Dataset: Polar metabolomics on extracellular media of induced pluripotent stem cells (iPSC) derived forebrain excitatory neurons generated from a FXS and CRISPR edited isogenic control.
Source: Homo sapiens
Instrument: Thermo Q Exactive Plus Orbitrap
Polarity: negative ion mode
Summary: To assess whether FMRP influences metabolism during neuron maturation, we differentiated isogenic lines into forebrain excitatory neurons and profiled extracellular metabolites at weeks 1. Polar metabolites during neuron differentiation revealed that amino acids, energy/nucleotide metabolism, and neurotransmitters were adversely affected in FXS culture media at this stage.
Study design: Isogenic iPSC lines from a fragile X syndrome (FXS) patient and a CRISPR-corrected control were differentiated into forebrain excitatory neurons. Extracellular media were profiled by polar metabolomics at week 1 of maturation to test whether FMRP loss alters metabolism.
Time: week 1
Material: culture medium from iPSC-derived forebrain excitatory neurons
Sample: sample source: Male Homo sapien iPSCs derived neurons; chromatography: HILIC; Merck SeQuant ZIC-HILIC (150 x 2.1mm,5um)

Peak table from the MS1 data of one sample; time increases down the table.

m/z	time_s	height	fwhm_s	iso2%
111.019	599	2.9e5	111	-
162.066	599	2.8e5	44	-
82.040	599	2.8e5	33	-
110.035	599	2.8e5	28	-
93.008	599	2.6e5	35	-
161.046	599	2.0e5	44	-
173.082	599	1.7e5	42	-
117.020	599	1.6e5	16	-
94.003	599	1.6e5	9	-
152.046	599	1.5e5	15	-
120.019	599	1.5e5	9	-
134.071	599	1.4e5	10	-
201.078	599	1.4e5	44	-
135.030	599	1.3e5	17	-
166.061	599	1.2e5	12	-
150.030	599	1.2e5	10	-
139.050	599	1.2e5	35	-
228.089	599	1.1e5	12	-
161.082	599	1.1e5	45	-
191.057	599	1.1e5	23	-
138.030	599	1.0e5	15	-
137.046	599	9.9e4	9	-
199.073	599	9.0e4	44	-
164.082	599	8.9e4	35	-
140.045	599	8.3e4	10	-
76.003	599	8.2e4	6	-
151.062	599	8.2e4	10	-
241.084	599	7.2e4	16	-
79.029	599	6.9e4	9	-
230.105	599	6.9e4	6	-
94.040	599	6.8e4	9	-
226.073	599	6.6e4	6	-
188.093	599	6.4e4	23	-
100.003	599	5.6e4	9	-
97.003	599	5.6e4	7	-
147.055	599	5.6e4	22	-
123.030	599	5.4e4	16	-
207.088	599	5.4e4	26	-
180.077	599	4.8e4	15	-
227.105	599	4.6e4	5	-
